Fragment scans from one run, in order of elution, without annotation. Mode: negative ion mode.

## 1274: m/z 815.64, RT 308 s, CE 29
strong (>30%): 537.39 559.36
medium (5-30%): 538.40 560.43

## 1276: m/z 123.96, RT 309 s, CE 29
strong (>30%): 123.75
medium (5-30%): 59.81 61.69 79.13 79.77 90.88 104.78
weak (<5%): 68.93 80.91 93.03 95.08 96.94 106.92 110.12

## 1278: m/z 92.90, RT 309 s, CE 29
strong (>30%): 92.25 92.86

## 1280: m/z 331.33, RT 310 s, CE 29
strong (>30%): 313.24
medium (5-30%): 314.24 331.24

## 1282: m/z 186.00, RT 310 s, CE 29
strong (>30%): 146.91 147.89 165.94 166.93 167.92
medium (5-30%): 90.81 91.82 92.91 115.92 116.86 121.93 122.75 123.84 124.81 140.97 145.75 148.82 186.15

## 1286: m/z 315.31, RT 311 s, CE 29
strong (>30%): 296.76 297.38
medium (5-30%): 170.95 279.22 295.41 298.31 311.21 313.31
weak (<5%): 126.95 141.02 155.02 269.29 278.52 280.21

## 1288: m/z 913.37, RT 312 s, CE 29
strong (>30%): 379.25 397.05 635.13 653.27 657.16
medium (5-30%): 255.26 277.31 287.16 415.17 675.28
weak (<5%): 301.15 305.03 361.21 543.35 565.38 674.65 815.56 893.45

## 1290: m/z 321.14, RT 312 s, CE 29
strong (>30%): 303.13
medium (5-30%): 165.03 263.24 277.07
weak (<5%): 96.95 207.06 285.14

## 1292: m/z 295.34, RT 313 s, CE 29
strong (>30%): 171.04 277.19
medium (5-30%): 172.09 278.30
weak (<5%): 184.98 186.00 251.21 276.12 295.08

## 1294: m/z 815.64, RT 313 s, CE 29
strong (>30%): 537.36 559.22
medium (5-30%): 538.30 560.31
weak (<5%): 555.37

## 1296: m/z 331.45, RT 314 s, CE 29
strong (>30%): 313.37
medium (5-30%): 314.35 331.38

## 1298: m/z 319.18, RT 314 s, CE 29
strong (>30%): 301.15
medium (5-30%): 148.98 275.13 283.20
weak (<5%): 121.00 163.08 243.12 261.21

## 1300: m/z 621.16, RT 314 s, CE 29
strong (>30%): 537.10
medium (5-30%): 551.05 579.20
weak (<5%): 453.15 477.17 519.25 533.22 561.00

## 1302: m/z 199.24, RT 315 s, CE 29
strong (>30%): 199.04
weak (<5%): 180.93

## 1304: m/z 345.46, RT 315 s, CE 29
strong (>30%): 313.28
medium (5-30%): 314.26 331.33 332.39
weak (<5%): 327.24

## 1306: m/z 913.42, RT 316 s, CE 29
strong (>30%): 379.13 397.18 635.23 653.37 657.28
medium (5-30%): 277.28 286.96 415.28 675.29
weak (<5%): 255.25 301.23 305.09 361.24 543.37 565.28

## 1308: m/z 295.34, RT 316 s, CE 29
strong (>30%): 155.05 251.20 277.19
medium (5-30%): 124.89 139.05 141.03 151.01 156.12 171.01 184.84 235.17 252.20 259.20 278.11
weak (<5%): 136.97 197.15 237.16 295.28

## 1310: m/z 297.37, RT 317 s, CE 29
strong (>30%): 156.94 279.07 297.03
medium (5-30%): 154.92 171.00 182.99 197.00 197.91 253.15 280.22
weak (<5%): 156.02 157.97 184.03 251.21 252.24 281.16 295.21

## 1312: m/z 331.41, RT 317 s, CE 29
strong (>30%): 313.37
medium (5-30%): 314.36 331.36

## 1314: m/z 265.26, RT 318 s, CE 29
strong (>30%): 96.67
medium (5-30%): 265.12

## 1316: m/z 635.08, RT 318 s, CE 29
strong (>30%): 551.04
medium (5-30%): 593.12
weak (<5%): 449.13 467.03 491.10 533.14 575.00

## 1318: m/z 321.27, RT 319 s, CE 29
strong (>30%): 277.22 303.19
weak (<5%): 207.08 285.35

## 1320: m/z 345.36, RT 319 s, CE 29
strong (>30%): 313.29
medium (5-30%): 314.26 331.24 332.28
weak (<5%): 327.28

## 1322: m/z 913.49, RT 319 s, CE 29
strong (>30%): 379.17 397.23 635.30 653.38 657.25
medium (5-30%): 277.23 415.25 656.63 675.26
weak (<5%): 255.15 287.10 301.01 305.07 361.22 543.40 565.55

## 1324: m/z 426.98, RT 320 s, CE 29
strong (>30%): 213.15

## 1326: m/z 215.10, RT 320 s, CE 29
strong (>30%): 215.18
medium (5-30%): 196.10

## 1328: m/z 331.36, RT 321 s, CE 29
strong (>30%): 313.30
medium (5-30%): 314.31 331.32

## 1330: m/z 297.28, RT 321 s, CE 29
strong (>30%): 170.99 279.25
medium (5-30%): 154.97 172.01 253.28 280.29
weak (<5%): 281.06 295.21 297.22

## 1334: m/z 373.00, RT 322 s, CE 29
strong (>30%): 311.27 341.27
medium (5-30%): 342.35 359.33
weak (<5%): 329.39 355.43 360.37 373.25

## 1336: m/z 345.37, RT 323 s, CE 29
strong (>30%): 313.34
medium (5-30%): 314.31 331.30 332.42

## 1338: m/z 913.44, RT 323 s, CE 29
strong (>30%): 379.26 397.20 635.29 653.32 657.19
medium (5-30%): 277.26 287.08 305.17 415.31 675.28
weak (<5%): 255.33 300.93 361.19 543.39

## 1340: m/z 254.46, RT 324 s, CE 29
strong (>30%): 254.25
medium (5-30%): 233.53 234.28
weak (<5%): 209.16 235.21

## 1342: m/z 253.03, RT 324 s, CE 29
strong (>30%): 233.53 234.25
medium (5-30%): 178.55 220.14
weak (<5%): 98.07 195.03 232.11 236.23

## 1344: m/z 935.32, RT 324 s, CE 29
strong (>30%): 379.11 397.20 657.21
medium (5-30%): 277.20 675.28
weak (<5%): 287.09 305.24 415.25 555.58 565.32

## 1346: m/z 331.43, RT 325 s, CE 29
strong (>30%): 313.38
medium (5-30%): 314.33 331.36

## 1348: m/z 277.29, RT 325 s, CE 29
strong (>30%): 233.23 259.16 275.17
medium (5-30%): 179.10 234.20 260.06
weak (<5%): 257.08 261.09

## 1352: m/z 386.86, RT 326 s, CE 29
strong (>30%): 325.28 371.13
medium (5-30%): 134.76 283.14 326.99 338.48 342.67 343.42 345.41 354.23 355.38 356.24 357.16 368.28 369.29 372.21
weak (<5%): 296.44 359.36

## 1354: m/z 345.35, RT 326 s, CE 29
strong (>30%): 313.25
medium (5-30%): 314.24 331.31 332.35
weak (<5%): 327.29

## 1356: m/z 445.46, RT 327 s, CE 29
strong (>30%): 313.29 415.41
medium (5-30%): 190.95 314.20 331.29 416.39 427.38
weak (<5%): 295.30 332.31 428.51

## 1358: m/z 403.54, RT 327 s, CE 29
strong (>30%): 313.33 387.29 388.31
medium (5-30%): 148.89 314.34 331.32
weak (<5%): 332.48 385.40

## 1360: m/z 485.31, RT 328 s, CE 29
strong (>30%): 249.18
medium (5-30%): 253.06
weak (<5%): 235.12

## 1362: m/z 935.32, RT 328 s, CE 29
strong (>30%): 379.19 657.21 675.29
medium (5-30%): 277.29 397.16
weak (<5%): 287.03 305.11 415.31 565.41

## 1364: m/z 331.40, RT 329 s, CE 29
strong (>30%): 313.29
medium (5-30%): 314.23 331.29

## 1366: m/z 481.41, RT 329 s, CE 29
strong (>30%): 409.40
medium (5-30%): 244.95 410.39
weak (<5%): 425.29

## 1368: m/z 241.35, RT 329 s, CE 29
strong (>30%): 181.00 225.12 241.21
medium (5-30%): 222.99 224.07
weak (<5%): 197.14 222.01

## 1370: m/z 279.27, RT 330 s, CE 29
strong (>30%): 261.18
medium (5-30%): 259.17 262.21
weak (<5%): 82.91 243.35 276.12

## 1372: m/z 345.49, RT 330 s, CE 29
strong (>30%): 313.23
medium (5-30%): 314.23 331.33 332.32

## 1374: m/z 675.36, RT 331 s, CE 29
strong (>30%): 397.15 415.11
medium (5-30%): 235.12 305.07
weak (<5%): 277.24 287.03

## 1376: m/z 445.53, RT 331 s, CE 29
strong (>30%): 313.30 415.36
medium (5-30%): 190.98 295.39 314.34 331.30 416.41 427.40
weak (<5%): 332.37 428.48

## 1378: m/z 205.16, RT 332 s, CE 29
strong (>30%): 205.04
weak (<5%): 160.95 188.95 190.10

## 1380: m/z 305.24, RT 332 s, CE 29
strong (>30%): 287.24

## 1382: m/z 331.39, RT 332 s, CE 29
strong (>30%): 313.25
medium (5-30%): 314.27 331.25

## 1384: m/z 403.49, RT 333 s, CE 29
strong (>30%): 313.29 387.36 388.36
medium (5-30%): 148.94 314.23 331.26
weak (<5%): 332.25

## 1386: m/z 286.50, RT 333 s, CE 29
strong (>30%): 239.11
medium (5-30%): 240.23 241.24 245.28 265.43 266.43 267.31 268.33 269.37 286.54
weak (<5%): 149.09 150.89 199.09 217.16 223.10 243.22 252.93 271.29

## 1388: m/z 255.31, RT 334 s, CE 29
strong (>30%): 255.21
medium (5-30%): 237.08
weak (<5%): 238.29

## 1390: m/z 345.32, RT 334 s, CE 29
strong (>30%): 313.19
medium (5-30%): 314.31 331.28 332.27

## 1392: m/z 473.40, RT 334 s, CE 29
strong (>30%): 473.31
medium (5-30%): 205.10 457.38 458.39
weak (<5%): 206.14 267.20 268.13 443.40 444.40 459.51

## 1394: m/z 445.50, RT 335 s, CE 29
strong (>30%): 313.30 415.36
medium (5-30%): 190.98 314.37 331.32 416.43 427.38
weak (<5%): 295.31 332.41 428.51

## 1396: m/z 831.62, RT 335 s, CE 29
strong (>30%): 255.14 391.29 553.28 699.74 741.73
medium (5-30%): 241.02 256.25 277.18 297.09 392.39 413.32 554.38 571.38 575.32 576.37 700.74 742.85 754.55

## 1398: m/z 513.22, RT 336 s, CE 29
strong (>30%): 277.19
medium (5-30%): 253.05

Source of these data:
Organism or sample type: Nicotiana tabacum
Preparation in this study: Lyophilized leaf (6 mg) extracted in methanol with recovery standards on a MicroLab STAR system; split for LC and GC. LC-MS on Thermo LTQ in positive and negative ion modes.
Method: LC-MS negative ion mode, Thermo LTQ
Material: leaf
Strain: White Burley
Data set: M-CMV infected Nicotiana tabacum
Repository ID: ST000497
